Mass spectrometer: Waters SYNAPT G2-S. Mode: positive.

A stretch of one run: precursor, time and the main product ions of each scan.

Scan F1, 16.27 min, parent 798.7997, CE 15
Masse 110.072 Int. 74
Masse 118.066 Int. 67
Masse 223.106 Int. 69
Masse 227.103 Int. 54
Masse 282.052 Int. 58
Masse 297.156 Int. 63
Masse 345.157 Int. 63
Masse 358.767 Int. 53
Masse 379.664 Int. 64
Masse 531.917 Int. 58
Masse 565.631 Int. 65
Masse 576.732 Int. 55
Masse 593.257 Int. 85
Masse 606.266 Int. 60
Masse 610.312 Int. 74
Masse 633.732 Int. 56
Masse 677.333 Int. 100
Masse 715.406 Int. 56
Masse 716.249 Int. 58
Masse 722.843 Int. 67
Masse 737.089 Int. 53
Masse 752.350 Int. 86

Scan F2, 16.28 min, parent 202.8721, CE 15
Masse 143.029 Int. 58
Masse 143.868 Int. 31
Masse 144.866 Int. 100
Masse 145.913 Int. 31
Masse 148.935 Int. 29
Masse 155.116 Int. 69
Masse 161.928 Int. 64
Masse 192.894 Int. 35

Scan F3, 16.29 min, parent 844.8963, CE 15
Masse 110.075 Int. 49
Masse 129.105 Int. 49
Masse 164.079 Int. 48
Masse 200.134 Int. 56
Masse 201.090 Int. 47
Masse 261.100 Int. 58
Masse 335.926 Int. 48
Masse 337.250 Int. 56
Masse 528.271 Int. 49
Masse 574.662 Int. 85
Masse 629.533 Int. 47
Masse 631.800 Int. 52
Masse 709.667 Int. 52
Masse 747.261 Int. 59
Masse 763.651 Int. 87
Masse 771.574 Int. 48
Masse 780.547 Int. 81
Masse 782.366 Int. 86
Masse 793.651 Int. 100
Masse 793.910 Int. 86
Masse 812.436 Int. 53
Masse 834.448 Int. 51

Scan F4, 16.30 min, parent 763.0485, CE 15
Masse 153.065 Int. 69
Masse 211.071 Int. 71
Masse 251.158 Int. 69
Masse 364.061 Int. 49
Masse 372.239 Int. 100
Masse 468.330 Int. 53
Masse 488.912 Int. 67
Masse 490.265 Int. 50
Masse 561.209 Int. 49
Masse 642.828 Int. 73
Masse 672.331 Int. 56
Masse 675.499 Int. 54
Masse 680.317 Int. 69
Masse 688.562 Int. 71
Masse 719.164 Int. 87
Masse 719.183 Int. 74
Masse 721.321 Int. 84
Masse 728.869 Int. 51
Masse 733.506 Int. 57
Masse 743.812 Int. 81
Masse 745.076 Int. 73
Masse 748.386 Int. 61

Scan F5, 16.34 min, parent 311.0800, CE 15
Masse 103.030 Int. 8
Masse 109.084 Int. 7
Masse 136.063 Int. 7
Masse 156.078 Int. 7
Masse 156.892 Int. 7
Masse 164.085 Int. 8
Masse 183.148 Int. 7
Masse 184.866 Int. 11
Masse 187.829 Int. 14
Masse 193.870 Int. 8
Masse 197.049 Int. 12
Masse 209.874 Int. 100
Masse 210.882 Int. 8
Masse 211.870 Int. 10
Masse 215.847 Int. 7
Masse 227.884 Int. 13
Masse 228.897 Int. 8
Masse 258.246 Int. 9
Masse 286.789 Int. 10
Masse 291.093 Int. 9
Masse 297.804 Int. 8
Masse 307.018 Int. 8

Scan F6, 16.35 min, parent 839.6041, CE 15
Masse 137.940 Int. 68
Masse 187.150 Int. 33
Masse 395.258 Int. 33
Masse 417.286 Int. 36
Masse 498.166 Int. 31
Masse 514.919 Int. 39
Masse 577.802 Int. 39
Masse 617.655 Int. 32
Masse 624.636 Int. 37
Masse 632.528 Int. 41
Masse 635.175 Int. 70
Masse 641.328 Int. 33
Masse 752.402 Int. 35
Masse 764.276 Int. 43
Masse 784.369 Int. 45
Masse 792.753 Int. 89
Masse 795.360 Int. 43
Masse 800.272 Int. 100
Masse 803.127 Int. 46
Masse 827.641 Int. 36
Masse 830.747 Int. 44
Masse 832.665 Int. 59

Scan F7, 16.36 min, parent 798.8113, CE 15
Masse 191.085 Int. 42
Masse 197.061 Int. 46
Masse 235.073 Int. 48
Masse 372.191 Int. 43
Masse 447.223 Int. 54
Masse 488.192 Int. 45
Masse 497.238 Int. 100
Masse 526.459 Int. 46
Masse 546.420 Int. 63
Masse 565.056 Int. 51
Masse 578.598 Int. 69
Masse 616.257 Int. 69
Masse 631.372 Int. 43
Masse 651.338 Int. 78
Masse 651.857 Int. 43
Masse 677.388 Int. 45
Masse 680.712 Int. 61
Masse 683.559 Int. 66
Masse 691.530 Int. 48
Masse 693.399 Int. 51
Masse 765.709 Int. 61
Masse 767.147 Int. 58

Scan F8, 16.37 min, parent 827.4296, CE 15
Masse 130.069 Int. 42
Masse 138.068 Int. 42
Masse 274.123 Int. 35
Masse 298.867 Int. 45
Masse 311.251 Int. 35
Masse 322.079 Int. 35
Masse 328.323 Int. 50
Masse 351.140 Int. 36
Masse 393.021 Int. 36
Masse 504.278 Int. 42
Masse 610.298 Int. 63
Masse 612.495 Int. 44
Masse 621.708 Int. 59
Masse 638.451 Int. 40
Masse 639.637 Int. 77
Masse 697.321 Int. 77
Masse 703.918 Int. 55
Masse 715.523 Int. 36
Masse 730.003 Int. 55
Masse 740.405 Int. 50
Masse 771.362 Int. 51
Masse 802.253 Int. 100

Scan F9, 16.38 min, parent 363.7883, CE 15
Masse 126.930 Int. 43
Masse 128.872 Int. 56
Masse 149.134 Int. 41
Masse 155.010 Int. 52
Masse 156.889 Int. 41
Masse 170.863 Int. 41
Masse 172.868 Int. 53
Masse 173.874 Int. 100
Masse 189.845 Int. 80
Masse 201.814 Int. 51
Masse 206.818 Int. 43
Masse 211.851 Int. 50
Masse 217.807 Int. 48
Masse 229.804 Int. 54
Masse 240.889 Int. 49
Masse 246.804 Int. 73
Masse 277.312 Int. 47
Masse 282.032 Int. 44
Masse 287.317 Int. 50
Masse 303.337 Int. 64
Masse 314.804 Int. 66
Masse 330.190 Int. 73

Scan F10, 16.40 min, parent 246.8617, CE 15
Masse 100.983 Int. 18
Masse 106.044 Int. 23
Masse 112.937 Int. 71
Masse 116.923 Int. 16
Masse 127.883 Int. 15
Masse 130.911 Int. 21
Masse 132.904 Int. 39
Masse 133.898 Int. 36
Masse 136.001 Int. 15
Masse 138.963 Int. 18
Masse 144.920 Int. 16
Masse 149.903 Int. 29
Masse 149.911 Int. 18
Masse 150.907 Int. 21
Masse 151.925 Int. 19
Masse 169.806 Int. 100
Masse 179.016 Int. 46
Masse 186.866 Int. 16
Masse 188.904 Int. 28
Masse 190.933 Int. 19
Masse 200.001 Int. 21
Masse 204.836 Int. 16

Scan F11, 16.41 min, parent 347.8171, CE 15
Masse 111.893 Int. 19
Masse 112.900 Int. 24
Masse 120.052 Int. 14
Masse 136.062 Int. 100
Masse 156.890 Int. 19
Masse 202.840 Int. 23
Masse 203.803 Int. 13
Masse 204.831 Int. 44
Masse 204.836 Int. 73
Masse 206.014 Int. 16
Masse 206.828 Int. 13
Masse 206.853 Int. 14
Masse 211.042 Int. 22
Masse 212.823 Int. 41
Masse 213.832 Int. 17
Masse 220.797 Int. 15
Masse 222.844 Int. 18
Masse 248.824 Int. 25
Masse 257.823 Int. 13
Masse 258.809 Int. 15
Masse 258.833 Int. 13
Masse 266.837 Int. 44

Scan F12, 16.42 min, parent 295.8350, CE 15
Masse 100.933 Int. 29
Masse 124.078 Int. 29
Masse 127.887 Int. 31
Masse 129.880 Int. 38
Masse 140.911 Int. 41
Masse 145.877 Int. 43
Masse 145.898 Int. 25
Masse 154.896 Int. 48
Masse 166.879 Int. 29
Masse 171.855 Int. 24
Masse 173.868 Int. 76
Masse 176.890 Int. 24
Masse 192.853 Int. 39
Masse 192.879 Int. 29
Masse 193.014 Int. 100
Masse 204.832 Int. 54
Masse 205.883 Int. 23
Masse 208.841 Int. 32
Masse 211.883 Int. 51
Masse 234.100 Int. 27
Masse 240.898 Int. 46
Masse 278.934 Int. 52

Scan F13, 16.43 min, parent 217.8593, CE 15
Masse 115.479 Int. 59
Masse 118.088 Int. 100
Masse 134.899 Int. 59
Masse 175.104 Int. 56

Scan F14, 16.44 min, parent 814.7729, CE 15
Masse 136.077 Int. 48
Masse 359.699 Int. 57
Masse 447.861 Int. 43
Masse 462.682 Int. 75
Masse 467.229 Int. 49
Masse 514.793 Int. 80
Masse 553.087 Int. 44
Masse 619.339 Int. 61
Masse 632.314 Int. 72
Masse 643.968 Int. 100
Masse 644.099 Int. 74
Masse 644.995 Int. 48
Masse 661.192 Int. 56
Masse 683.593 Int. 52
Masse 709.591 Int. 89
Masse 709.869 Int. 51
Masse 718.179 Int. 62
Masse 735.263 Int. 62
Masse 751.377 Int. 62
Masse 753.334 Int. 52
Masse 790.370 Int. 80
Masse 807.182 Int. 44

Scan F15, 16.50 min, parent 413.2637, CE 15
Masse 107.072 Int. 28
Masse 204.833 Int. 36
Masse 230.841 Int. 22
Masse 245.784 Int. 25
Masse 249.836 Int. 34
Masse 259.759 Int. 39
Masse 261.293 Int. 21
Masse 263.813 Int. 37
Masse 265.808 Int. 100
Masse 266.808 Int. 21
Masse 276.764 Int. 22
Masse 283.815 Int. 46
Masse 283.821 Int. 24
Masse 285.814 Int. 30
Masse 302.820 Int. 23
Masse 309.795 Int. 28
Masse 311.841 Int. 30
Masse 351.802 Int. 26
Masse 355.797 Int. 28
Masse 355.807 Int. 59
Masse 357.682 Int. 28
Masse 413.262 Int. 77

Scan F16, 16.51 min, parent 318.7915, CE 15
Masse 100.021 Int. 44
Masse 116.931 Int. 100
Masse 127.888 Int. 23
Masse 137.101 Int. 27
Masse 148.047 Int. 23
Masse 170.838 Int. 26
Masse 172.865 Int. 70
Masse 174.878 Int. 27
Masse 182.905 Int. 24
Masse 186.809 Int. 30
Masse 188.861 Int. 31
Masse 190.875 Int. 59
Masse 202.986 Int. 26
Masse 206.819 Int. 27
Masse 207.838 Int. 26
Masse 231.924 Int. 23
Masse 245.791 Int. 28
Masse 262.866 Int. 36
Masse 267.296 Int. 26
Masse 268.847 Int. 32
Masse 276.799 Int. 25
Masse 286.793 Int. 32

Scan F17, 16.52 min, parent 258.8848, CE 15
Masse 107.051 Int. 43
Masse 111.867 Int. 27
Masse 111.891 Int. 20
Masse 113.866 Int. 25
Masse 127.863 Int. 100
Masse 130.909 Int. 20
Masse 131.916 Int. 35
Masse 141.910 Int. 30
Masse 145.869 Int. 45
Masse 145.874 Int. 12
Masse 172.864 Int. 27
Masse 181.916 Int. 29
Masse 183.914 Int. 25
Masse 185.038 Int. 37
Masse 189.861 Int. 22
Masse 198.931 Int. 19
Masse 202.106 Int. 25

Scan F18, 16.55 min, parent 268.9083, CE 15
Masse 109.906 Int. 78
Masse 109.979 Int. 24
Masse 112.900 Int. 36
Masse 130.067 Int. 34
Masse 138.967 Int. 22
Masse 170.918 Int. 20
Masse 171.818 Int. 25
Masse 171.855 Int. 21
Masse 172.859 Int. 22
Masse 180.867 Int. 20
Masse 182.920 Int. 28
Masse 184.860 Int. 100
Masse 184.903 Int. 26
Masse 192.986 Int. 20
Masse 198.931 Int. 39
Masse 209.869 Int. 24
Masse 218.816 Int. 41
Masse 220.885 Int. 50
Masse 230.850 Int. 32
Masse 248.053 Int. 24
Masse 250.905 Int. 36
Masse 251.926 Int. 34

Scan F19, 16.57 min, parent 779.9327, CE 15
Masse 109.034 Int. 75
Masse 147.929 Int. 36
Masse 384.360 Int. 60
Masse 410.744 Int. 52
Masse 411.717 Int. 29
Masse 444.334 Int. 49
Masse 456.795 Int. 44
Masse 473.001 Int. 61
Masse 492.873 Int. 32
Masse 498.654 Int. 35
Masse 553.938 Int. 31
Masse 559.310 Int. 29
Masse 580.661 Int. 37
Masse 681.668 Int. 41
Masse 688.264 Int. 45
Masse 692.270 Int. 100
Masse 703.235 Int. 36
Masse 720.278 Int. 32
Masse 734.589 Int. 29
Masse 739.171 Int. 33
Masse 762.942 Int. 33
Masse 764.995 Int. 31

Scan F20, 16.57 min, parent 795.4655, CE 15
Masse 223.132 Int. 18
Masse 374.209 Int. 25
Masse 413.142 Int. 20
Masse 467.701 Int. 30
Masse 537.645 Int. 26
Masse 543.964 Int. 24
Masse 566.758 Int. 18
Masse 592.592 Int. 24
Masse 595.543 Int. 27
Masse 614.481 Int. 36
Masse 636.617 Int. 63
Masse 642.627 Int. 21
Masse 661.564 Int. 21
Masse 677.339 Int. 21
Masse 681.700 Int. 24
Masse 690.252 Int. 100
Masse 730.538 Int. 34
Masse 730.671 Int. 31
Masse 742.471 Int. 20
Masse 747.641 Int. 30
Masse 767.603 Int. 40
Masse 778.629 Int. 53

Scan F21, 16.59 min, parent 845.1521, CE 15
Masse 228.991 Int. 88
Masse 247.037 Int. 46
Masse 258.054 Int. 74
Masse 289.953 Int. 56
Masse 363.155 Int. 47
Masse 383.032 Int. 68
Masse 467.666 Int. 47
Masse 533.937 Int. 47
Masse 538.512 Int. 58
Masse 547.876 Int. 51
Masse 595.928 Int. 56
Masse 597.473 Int. 58
Masse 632.632 Int. 51
Masse 688.969 Int. 53
Masse 692.055 Int. 47
Masse 714.713 Int. 63
Masse 721.172 Int. 56
Masse 728.759 Int. 61
Masse 732.970 Int. 60
Masse 759.580 Int. 54
Masse 762.478 Int. 100
Masse 828.889 Int. 68

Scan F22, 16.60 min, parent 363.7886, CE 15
Masse 104.110 Int. 56
Masse 128.871 Int. 100
Masse 172.862 Int. 58
Masse 173.871 Int. 52
Masse 205.829 Int. 82
Masse 217.845 Int. 44
Masse 229.801 Int. 85
Masse 229.812 Int. 56
Masse 238.943 Int. 53
Masse 239.056 Int. 69
Masse 240.960 Int. 45
Masse 246.808 Int. 81
Masse 247.198 Int. 47
Masse 249.851 Int. 48
Masse 273.789 Int. 69
Masse 280.293 Int. 65
Masse 317.392 Int. 55
Masse 323.227 Int. 61
Masse 325.197 Int. 92
Masse 329.805 Int. 95
Masse 339.076 Int. 48
Masse 349.828 Int. 48

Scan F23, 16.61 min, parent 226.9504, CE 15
Masse 130.908 Int. 91
Masse 141.118 Int. 100
Masse 148.910 Int. 64
Masse 168.924 Int. 41

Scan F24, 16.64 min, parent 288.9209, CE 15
Masse 107.987 Int. 35
Masse 128.869 Int. 53
Masse 128.874 Int. 81
Masse 132.865 Int. 53
Masse 132.911 Int. 67
Masse 139.980 Int. 53
Masse 140.910 Int. 32
Masse 144.867 Int. 50
Masse 149.917 Int. 40
Masse 152.902 Int. 42
Masse 172.860 Int. 100
Masse 172.867 Int. 39
Masse 188.861 Int. 41
Masse 190.827 Int. 51
Masse 193.891 Int. 51
Masse 203.973 Int. 34
Masse 211.862 Int. 36
Masse 214.869 Int. 49
Masse 214.879 Int. 37
Masse 249.022 Int. 41
Masse 263.777 Int. 31
Masse 265.887 Int. 33

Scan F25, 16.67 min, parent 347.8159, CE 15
Masse 122.072 Int. 6
Masse 126.083 Int. 7
Masse 132.907 Int. 5
Masse 136.064 Int. 77
Masse 148.907 Int. 5
Masse 178.871 Int. 8
Masse 200.830 Int. 17
Masse 202.835 Int. 23
Masse 204.833 Int. 100
Masse 205.840 Int. 22
Masse 206.833 Int. 17
Masse 214.920 Int. 5
Masse 220.825 Int. 11
Masse 222.845 Int. 13
Masse 249.838 Int. 17
Masse 266.831 Int. 13
Masse 267.219 Int. 6
Masse 267.834 Int. 5
Masse 267.844 Int. 15
Masse 268.834 Int. 6
Masse 312.803 Int. 5
Masse 313.917 Int. 6

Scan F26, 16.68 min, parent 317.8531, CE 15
Masse 117.155 Int. 49
Masse 127.888 Int. 45
Masse 128.908 Int. 62
Masse 136.063 Int. 56
Masse 138.919 Int. 40
Masse 157.891 Int. 60
Masse 162.880 Int. 89
Masse 172.863 Int. 35
Masse 172.889 Int. 35
Masse 180.887 Int. 71
Masse 192.844 Int. 36
Masse 195.238 Int. 62
Masse 197.135 Int. 35
Masse 198.831 Int. 36
Masse 199.791 Int. 35
Masse 208.889 Int. 58
Masse 222.840 Int. 42
Masse 254.842 Int. 100
Masse 258.848 Int. 35
Masse 258.896 Int. 55
Masse 263.126 Int. 58
Masse 272.884 Int. 71

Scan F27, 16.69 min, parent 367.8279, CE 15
Masse 133.048 Int. 41
Masse 142.980 Int. 38
Masse 156.893 Int. 35
Masse 162.910 Int. 63
Masse 164.919 Int. 44
Masse 168.873 Int. 41
Masse 186.838 Int. 39
Masse 188.863 Int. 48
Masse 190.788 Int. 51
Masse 213.841 Int. 58
Masse 234.837 Int. 37
Masse 238.871 Int. 100
Masse 244.793 Int. 72
Masse 246.852 Int. 41
Masse 249.830 Int. 37
Masse 251.848 Int. 50
Masse 259.828 Int. 38
Masse 267.844 Int. 39
Masse 269.803 Int. 39
Masse 276.809 Int. 55
Masse 289.834 Int. 68
Masse 353.802 Int. 38

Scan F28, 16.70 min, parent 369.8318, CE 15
Masse 140.920 Int. 42
Masse 162.911 Int. 44
Masse 178.904 Int. 49
Masse 181.916 Int. 38
Masse 189.850 Int. 53
Masse 192.867 Int. 38
Masse 203.835 Int. 49
Masse 204.836 Int. 56
Masse 212.822 Int. 38
Masse 220.830 Int. 40
Masse 240.872 Int. 40
Masse 243.782 Int. 40
Masse 249.844 Int. 42
Masse 266.783 Int. 44
Masse 283.818 Int. 78
Masse 286.837 Int. 44
Masse 289.813 Int. 49
Masse 299.180 Int. 47
Masse 301.810 Int. 76
Masse 304.910 Int. 100
Masse 332.833 Int. 75
Masse 333.848 Int. 47

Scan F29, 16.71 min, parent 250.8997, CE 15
Masse 115.874 Int. 43
Masse 128.943 Int. 54
Masse 150.905 Int. 40
Masse 150.916 Int. 71
Masse 155.860 Int. 43
Masse 169.931 Int. 43
Masse 189.847 Int. 59
Masse 227.951 Int. 100

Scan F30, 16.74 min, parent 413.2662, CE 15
Masse 204.830 Int. 34
Masse 204.836 Int. 33
Masse 205.842 Int. 17
Masse 229.211 Int. 14
Masse 257.264 Int. 23
Masse 258.838 Int. 16
Masse 261.758 Int. 14
Masse 263.811 Int. 15
Masse 264.799 Int. 27
Masse 264.817 Int. 15
Masse 265.809 Int. 100
Masse 265.816 Int. 17
Masse 279.838 Int. 18
Masse 281.827 Int. 16
Masse 283.818 Int. 26
Masse 290.793 Int. 16
Masse 304.752 Int. 14
Masse 309.795 Int. 15
Masse 318.320 Int. 17
Masse 340.010 Int. 15
Masse 353.804 Int. 15
Masse 369.767 Int. 16

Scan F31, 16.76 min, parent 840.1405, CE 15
Masse 153.947 Int. 65
Masse 299.023 Int. 78
Masse 395.047 Int. 68
Masse 413.675 Int. 65
Masse 536.628 Int. 73
Masse 536.884 Int. 97
Masse 589.162 Int. 73
Masse 590.795 Int. 70
Masse 612.622 Int. 100
Masse 625.823 Int. 78
Masse 656.664 Int. 76
Masse 658.177 Int. 76
Masse 665.595 Int. 65
Masse 711.961 Int. 68
Masse 726.651 Int. 73
Masse 729.612 Int. 68
Masse 739.163 Int. 68
Masse 775.513 Int. 86
Masse 775.647 Int. 78
Masse 794.536 Int. 73
Masse 807.149 Int. 100
Masse 824.704 Int. 78

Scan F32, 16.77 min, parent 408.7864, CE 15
Masse 128.873 Int. 67
Masse 172.862 Int. 30
Masse 204.829 Int. 76
Masse 207.015 Int. 46
Masse 235.838 Int. 32
Masse 243.825 Int. 28
Masse 244.774 Int. 29
Masse 244.783 Int. 28
Masse 259.769 Int. 58
Masse 260.833 Int. 45
Masse 264.799 Int. 100
Masse 280.793 Int. 52
Masse 282.811 Int. 74
Masse 286.704 Int. 32
Masse 298.804 Int. 37
Masse 299.811 Int. 28
Masse 306.779 Int. 84
Masse 308.805 Int. 28
Masse 318.790 Int. 42
Masse 324.841 Int. 40
Masse 326.798 Int. 81
Masse 326.808 Int. 33

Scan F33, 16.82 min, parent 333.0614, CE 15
Masse 101.041 Int. 41
Masse 138.920 Int. 33
Masse 149.906 Int. 29
Masse 158.864 Int. 30
Masse 172.861 Int. 72
Masse 178.892 Int. 30
Masse 186.009 Int. 36
Masse 189.848 Int. 45
Masse 199.829 Int. 45
Masse 204.833 Int. 100
Masse 211.849 Int. 49
Masse 234.842 Int. 36
Masse 240.879 Int. 33
Masse 241.843 Int. 29
Masse 256.853 Int. 36
Masse 266.312 Int. 50
Masse 271.829 Int. 43
Masse 273.861 Int. 59
Masse 274.843 Int. 34
Masse 290.845 Int. 39
Masse 291.874 Int. 30
Masse 298.923 Int. 34

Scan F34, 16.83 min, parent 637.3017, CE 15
Masse 158.967 Int. 60
Masse 198.977 Int. 29
Masse 256.827 Int. 31
Masse 258.312 Int. 67
Masse 261.007 Int. 38
Masse 288.920 Int. 68
Masse 341.054 Int. 60
Masse 344.311 Int. 39
Masse 362.183 Int. 100
Masse 373.810 Int. 54
Masse 380.740 Int. 33
Masse 399.652 Int. 42
Masse 433.976 Int. 31
Masse 439.725 Int. 35
Masse 457.733 Int. 43
Masse 460.708 Int. 39
Masse 486.239 Int. 35
Masse 565.803 Int. 43
Masse 573.658 Int. 39
Masse 589.336 Int. 35
Masse 592.262 Int. 31
Masse 594.198 Int. 46

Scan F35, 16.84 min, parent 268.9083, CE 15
Masse 132.903 Int. 35
Masse 134.941 Int. 50
Masse 137.126 Int. 46
Masse 171.860 Int. 35
Masse 180.944 Int. 41
Masse 181.870 Int. 37
Masse 184.866 Int. 35
Masse 185.881 Int. 41
Masse 206.898 Int. 74
Masse 209.869 Int. 33
Masse 211.867 Int. 100
Masse 212.881 Int. 41
Masse 227.072 Int. 46

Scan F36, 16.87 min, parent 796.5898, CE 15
Masse 128.034 Int. 47
Masse 340.706 Int. 44
Masse 385.232 Int. 76
Masse 409.314 Int. 42
Masse 418.132 Int. 100
Masse 422.430 Int. 35
Masse 448.694 Int. 47
Masse 450.984 Int. 50
Masse 475.436 Int. 42
Masse 484.212 Int. 55
Masse 524.532 Int. 60
Masse 526.053 Int. 39
Masse 546.258 Int. 37
Masse 608.969 Int. 44
Masse 617.671 Int. 42
Masse 644.604 Int. 43
Masse 664.731 Int. 66
Masse 689.589 Int. 69
Masse 698.531 Int. 40
Masse 716.582 Int. 47
Masse 720.254 Int. 40
Masse 749.207 Int. 44

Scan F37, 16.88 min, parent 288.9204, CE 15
Masse 128.873 Int. 27
Masse 133.063 Int. 22
Masse 135.942 Int. 24
Masse 145.010 Int. 27
Masse 148.064 Int. 42
Masse 155.084 Int. 23
Masse 162.880 Int. 35
Masse 170.870 Int. 40
Masse 189.980 Int. 42
Masse 201.866 Int. 25
Masse 203.870 Int. 31
Masse 204.830 Int. 28
Masse 204.838 Int. 40
Masse 206.905 Int. 22
Masse 212.855 Int. 36
Masse 218.886 Int. 35
Masse 229.870 Int. 100
Masse 249.872 Int. 27
Masse 251.828 Int. 28
Masse 252.834 Int. 26
Masse 265.044 Int. 25
Masse 272.168 Int. 42

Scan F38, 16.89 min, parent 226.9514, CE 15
Masse 129.001 Int. 100
Masse 150.916 Int. 100

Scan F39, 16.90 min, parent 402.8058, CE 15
Masse 108.015 Int. 35
Masse 114.952 Int. 54
Masse 124.991 Int. 36
Masse 213.878 Int. 33
Masse 226.803 Int. 36
Masse 239.827 Int. 70
Masse 244.818 Int. 36
Masse 267.873 Int. 35
Masse 272.002 Int. 59
Masse 286.844 Int. 46
Masse 295.807 Int. 42
Masse 297.936 Int. 57
Masse 299.809 Int. 33
Masse 312.831 Int. 38
Masse 315.860 Int. 46
Masse 320.748 Int. 42
Masse 323.766 Int. 45
Masse 328.348 Int. 54
Masse 336.870 Int. 35
Masse 338.798 Int. 43
Masse 342.812 Int. 77
Masse 343.813 Int. 100

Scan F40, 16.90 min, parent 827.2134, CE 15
Masse 288.925 Int. 68
Masse 390.802 Int. 88
Masse 414.783 Int. 97
Masse 511.695 Int. 59
Masse 522.740 Int. 62
Masse 526.749 Int. 82
Masse 529.837 Int. 59
Masse 541.736 Int. 59
Masse 541.937 Int. 59
Masse 565.645 Int. 65
Masse 597.271 Int. 94
Masse 629.625 Int. 100
Masse 639.721 Int. 65
Masse 694.584 Int. 71
Masse 707.597 Int. 59
Masse 710.917 Int. 79
Masse 739.276 Int. 94
Masse 747.123 Int. 59
Masse 752.126 Int. 74
Masse 761.614 Int. 59
Masse 771.192 Int. 65
Masse 813.440 Int. 65

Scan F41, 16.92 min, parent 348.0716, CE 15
Masse 132.902 Int. 12
Masse 136.061 Int. 33
Masse 147.117 Int. 8
Masse 192.853 Int. 7
Masse 200.843 Int. 7
Masse 204.789 Int. 7
Masse 204.832 Int. 100
Masse 205.018 Int. 7
Masse 205.832 Int. 15
Masse 205.838 Int. 8
Masse 206.831 Int. 7
Masse 220.825 Int. 8
Masse 221.837 Int. 6
Masse 222.844 Int. 11
Masse 222.851 Int. 13
Masse 241.839 Int. 6
Masse 248.823 Int. 11
Masse 266.829 Int. 15
Masse 274.830 Int. 8
Masse 288.921 Int. 9
Masse 289.176 Int. 14
Masse 310.143 Int. 7

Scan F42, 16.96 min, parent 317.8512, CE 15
Masse 108.082 Int. 48
Masse 116.943 Int. 52
Masse 119.000 Int. 95
Masse 120.987 Int. 77
Masse 125.099 Int. 80
Masse 133.902 Int. 59
Masse 162.908 Int. 75
Masse 172.869 Int. 66
Masse 185.873 Int. 43
Masse 188.861 Int. 43
Masse 189.977 Int. 64
Masse 199.069 Int. 45
Masse 217.836 Int. 45
Masse 224.877 Int. 59
Masse 225.038 Int. 100
Masse 230.837 Int. 80
Masse 237.092 Int. 73
Masse 238.841 Int. 75
Masse 260.834 Int. 55
Masse 262.865 Int. 66
Masse 274.886 Int. 59
Masse 301.220 Int. 80

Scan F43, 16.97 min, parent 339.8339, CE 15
Masse 116.912 Int. 80
Masse 146.020 Int. 49
Masse 171.860 Int. 41
Masse 172.216 Int. 53
Masse 187.830 Int. 73
Masse 189.845 Int. 75
Masse 189.859 Int. 67
Masse 191.852 Int. 55
Masse 194.197 Int. 73
Masse 206.899 Int. 47
Masse 210.830 Int. 45
Masse 233.837 Int. 100
Masse 233.851 Int. 96
Masse 236.796 Int. 41
Masse 251.832 Int. 45
Masse 252.850 Int. 45
Masse 253.833 Int. 73
Masse 254.841 Int. 41
Masse 264.804 Int. 55
Masse 265.299 Int. 75
Masse 292.823 Int. 45
Masse 294.835 Int. 65

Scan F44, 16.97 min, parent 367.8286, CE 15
Masse 100.023 Int. 85
Masse 135.051 Int. 77
Masse 148.921 Int. 51
Masse 188.842 Int. 100
Masse 189.843 Int. 51
Masse 194.840 Int. 62
Masse 204.831 Int. 70
Masse 239.862 Int. 62
Masse 243.788 Int. 51
Masse 248.851 Int. 53
Masse 261.855 Int. 55
Masse 264.804 Int. 87
Masse 278.834 Int. 70
Masse 279.879 Int. 57
Masse 280.901 Int. 60
Masse 286.787 Int. 64
Masse 294.853 Int. 70
Masse 296.098 Int. 83
Masse 298.857 Int. 70
Masse 311.798 Int. 51
Masse 314.850 Int. 53
Masse 332.870 Int. 60

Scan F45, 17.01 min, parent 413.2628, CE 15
Masse 196.992 Int. 23
Masse 200.809 Int. 27
Masse 204.835 Int. 47
Masse 233.841 Int. 23
Masse 234.835 Int. 23
Masse 248.811 Int. 22
Masse 257.820 Int. 27
Masse 265.808 Int. 100
Masse 283.814 Int. 21
Masse 306.765 Int. 30
Masse 309.801 Int. 39
Masse 319.818 Int. 28
Masse 322.788 Int. 21
Masse 327.807 Int. 54
Masse 350.800 Int. 22
Masse 353.743 Int. 24
Masse 355.801 Int. 39
Masse 357.796 Int. 21
Masse 357.853 Int. 38
Masse 370.754 Int. 22
Masse 373.801 Int. 27
Masse 413.267 Int. 22

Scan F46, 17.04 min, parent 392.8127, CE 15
Masse 130.075 Int. 68
Masse 184.041 Int. 45
Masse 212.825 Int. 66
Masse 212.893 Int. 55
Masse 218.953 Int. 49
Masse 228.824 Int. 57
Masse 234.843 Int. 64
Masse 244.795 Int. 51
Masse 246.829 Int. 68
Masse 257.824 Int. 66
Masse 260.792 Int. 53
Masse 271.062 Int. 49
Masse 274.825 Int. 53
Masse 276.814 Int. 74
Masse 284.849 Int. 100
Masse 291.285 Int. 64
Masse 291.834 Int. 77
Masse 296.105 Int. 62
Masse 306.879 Int. 49
Masse 312.776 Int. 53
Masse 334.791 Int. 87
Masse 348.227 Int. 49

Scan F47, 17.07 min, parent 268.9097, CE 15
Masse 128.893 Int. 46
Masse 132.901 Int. 58
Masse 156.887 Int. 39
Masse 171.861 Int. 100
Masse 175.147 Int. 46
Masse 178.921 Int. 75
Masse 185.908 Int. 42
Masse 192.870 Int. 75
Masse 203.918 Int. 33
Masse 210.875 Int. 78
Masse 210.883 Int. 54
Masse 252.906 Int. 38

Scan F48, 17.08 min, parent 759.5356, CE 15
Masse 172.110 Int. 41
Masse 281.048 Int. 47
Masse 291.785 Int. 39
Masse 303.832 Int. 80
Masse 327.845 Int. 41
Masse 443.796 Int. 100
Masse 460.690 Int. 61
Masse 482.043 Int. 80
Masse 514.724 Int. 55
Masse 541.927 Int. 41
Masse 558.701 Int. 53
Masse 563.060 Int. 61
Masse 572.636 Int. 59
Masse 599.131 Int. 43
Masse 602.666 Int. 43
Masse 621.604 Int. 53
Masse 636.598 Int. 43
Masse 644.810 Int. 80
Masse 700.586 Int. 51
Masse 715.166 Int. 61
Masse 717.851 Int. 41
Masse 732.953 Int. 53

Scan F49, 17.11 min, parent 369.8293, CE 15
Masse 118.923 Int. 74
Masse 120.967 Int. 49
Masse 123.119 Int. 51
Masse 135.049 Int. 74
Masse 152.923 Int. 51
Masse 171.862 Int. 100
Masse 194.891 Int. 87
Masse 195.841 Int. 45
Masse 211.795 Int. 57
Masse 222.890 Int. 55
Masse 234.839 Int. 68
Masse 238.868 Int. 70
Masse 239.205 Int. 45
Masse 243.788 Int. 47
Masse 249.830 Int. 49
Masse 250.837 Int. 40
Masse 262.221 Int. 40
Masse 270.861 Int. 49
Masse 276.821 Int. 40
Masse 284.786 Int. 49
Masse 293.865 Int. 45
Masse 313.847 Int. 40

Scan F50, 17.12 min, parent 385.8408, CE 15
Masse 127.890 Int. 37
Masse 147.135 Int. 30
Masse 180.900 Int. 100
Masse 194.876 Int. 46
Masse 200.827 Int. 30
Masse 211.855 Int. 31
Masse 235.844 Int. 29
Masse 240.896 Int. 30
Masse 241.821 Int. 33
Masse 247.836 Int. 39
Masse 249.836 Int. 65
Masse 254.844 Int. 32
Masse 255.828 Int. 38
Masse 262.861 Int. 33
Masse 272.848 Int. 66
Masse 275.829 Int. 29
Masse 277.840 Int. 30
Masse 278.901 Int. 31
Masse 298.786 Int. 31
Masse 322.834 Int. 60
Masse 323.821 Int. 36
Masse 325.851 Int. 39

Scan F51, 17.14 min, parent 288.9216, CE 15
Masse 114.880 Int. 26
Masse 122.059 Int. 49
Masse 128.873 Int. 26
Masse 132.906 Int. 44
Masse 139.153 Int. 47
Masse 172.862 Int. 19
Masse 179.929 Int. 25
Masse 181.100 Int. 26
Masse 182.990 Int. 51
Masse 184.885 Int. 35
Masse 190.947 Int. 71
Masse 206.824 Int. 29
Masse 210.872 Int. 23
Masse 213.885 Int. 25
Masse 214.750 Int. 26
Masse 220.126 Int. 32
Masse 227.922 Int. 26
Masse 229.881 Int. 49
Masse 241.921 Int. 100
Masse 257.080 Int. 29
Masse 265.890 Int. 19
Masse 277.054 Int. 19

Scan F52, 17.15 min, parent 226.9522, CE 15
Masse 133.902 Int. 59
Masse 199.875 Int. 100

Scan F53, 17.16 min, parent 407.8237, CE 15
Masse 144.868 Int. 81
Masse 202.842 Int. 63
Masse 204.839 Int. 55
Masse 227.103 Int. 53
Masse 244.857 Int. 40
Masse 261.774 Int. 60
Masse 262.807 Int. 47
Masse 264.796 Int. 67
Masse 264.804 Int. 97
Masse 266.801 Int. 50
Masse 281.866 Int. 50
Masse 284.772 Int. 44
Masse 296.842 Int. 65
Masse 298.798 Int. 42
Masse 311.838 Int. 44
Masse 318.291 Int. 48
Masse 326.802 Int. 46
Masse 326.811 Int. 57
Masse 343.253 Int. 85
Masse 344.808 Int. 100
Masse 363.790 Int. 50
Masse 392.814 Int. 73

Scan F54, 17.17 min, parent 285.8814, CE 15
Masse 128.871 Int. 29
Masse 144.868 Int. 28
Masse 168.927 Int. 39
Masse 172.863 Int. 23
Masse 189.173 Int. 41
Masse 198.875 Int. 30
Masse 201.045 Int. 33
Masse 205.835 Int. 33
Masse 209.872 Int. 100
Masse 229.866 Int. 39
Masse 229.877 Int. 67
Masse 257.223 Int. 33

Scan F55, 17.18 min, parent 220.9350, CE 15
Masse 128.989 Int. 100
Masse 132.904 Int. 66
Masse 133.940 Int. 62

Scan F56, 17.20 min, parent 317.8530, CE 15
Masse 116.930 Int. 35
Masse 136.059 Int. 32
Masse 172.932 Int. 35
Masse 180.897 Int. 39
Masse 189.877 Int. 47
Masse 189.887 Int. 37
Masse 194.079 Int. 56
Masse 196.846 Int. 33
Masse 215.824 Int. 63
Masse 229.813 Int. 47
Masse 229.875 Int. 47
Masse 234.865 Int. 58
Masse 246.804 Int. 40
Masse 255.819 Int. 100
Masse 256.252 Int. 42
Masse 262.797 Int. 39
Masse 262.821 Int. 40
Masse 274.765 Int. 46
Masse 276.860 Int. 42
Masse 277.116 Int. 33
Masse 298.789 Int. 49
Masse 304.341 Int. 88

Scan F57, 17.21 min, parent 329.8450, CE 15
Masse 140.920 Int. 52
Masse 161.137 Int. 35
Masse 166.076 Int. 27
Masse 186.842 Int. 39
Masse 189.835 Int. 37
Masse 189.844 Int. 29
Masse 194.879 Int. 32
Masse 194.912 Int. 59
Masse 197.065 Int. 26
Masse 207.835 Int. 39
Masse 212.893 Int. 41
Masse 213.854 Int. 27
Masse 232.820 Int. 59
Masse 232.836 Int. 51
Masse 241.874 Int. 28
Masse 249.830 Int. 54
Masse 249.836 Int. 45
Masse 250.840 Int. 31
Masse 268.875 Int. 100
Masse 287.851 Int. 30
Masse 302.822 Int. 46
Masse 311.822 Int. 52

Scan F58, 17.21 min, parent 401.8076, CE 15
Masse 154.943 Int. 65
Masse 171.857 Int. 47
Masse 172.982 Int. 41
Masse 180.906 Int. 63
Masse 217.826 Int. 47
Masse 237.138 Int. 63
Masse 239.873 Int. 47
Masse 252.982 Int. 88
Masse 265.799 Int. 100
Masse 272.811 Int. 41
Masse 273.970 Int. 41
Masse 308.792 Int. 49
Masse 320.756 Int. 96
Masse 322.827 Int. 43
Masse 325.796 Int. 49
Masse 326.897 Int. 59
Masse 336.814 Int. 53
Masse 338.865 Int. 41
Masse 339.792 Int. 45
Masse 355.809 Int. 65
Masse 358.795 Int. 49
Masse 385.317 Int. 57

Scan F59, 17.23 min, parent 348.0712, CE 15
Masse 118.052 Int. 8
Masse 119.035 Int. 9
Masse 136.059 Int. 10
Masse 136.064 Int. 28
Masse 143.854 Int. 6
Masse 152.062 Int. 6
Masse 171.959 Int. 10
Masse 181.062 Int. 6
Masse 188.145 Int. 7
Masse 204.832 Int. 100
Masse 215.837 Int. 7
Masse 222.849 Int. 12
Masse 248.826 Int. 9
Masse 249.833 Int. 6
Masse 251.824 Int. 7
Masse 256.850 Int. 9
Masse 262.899 Int. 7
Masse 265.831 Int. 10
Masse 266.832 Int. 21
Masse 267.838 Int. 11
Masse 284.845 Int. 7
Masse 330.870 Int. 7

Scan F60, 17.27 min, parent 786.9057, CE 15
Masse 184.071 Int. 47
Masse 243.214 Int. 100
Masse 399.853 Int. 49
Masse 457.302 Int. 70
Masse 478.748 Int. 40
Masse 503.571 Int. 56
Masse 508.327 Int. 67
Masse 601.112 Int. 47
Masse 604.631 Int. 42
Masse 606.879 Int. 86
Masse 607.622 Int. 60
Masse 612.079 Int. 65
Masse 626.874 Int. 42
Masse 628.911 Int. 56
Masse 657.641 Int. 72
Masse 661.140 Int. 44
Masse 693.144 Int. 51
Masse 715.240 Int. 53
Masse 721.598 Int. 49
Masse 728.340 Int. 44
Masse 745.940 Int. 56
Masse 766.822 Int. 72
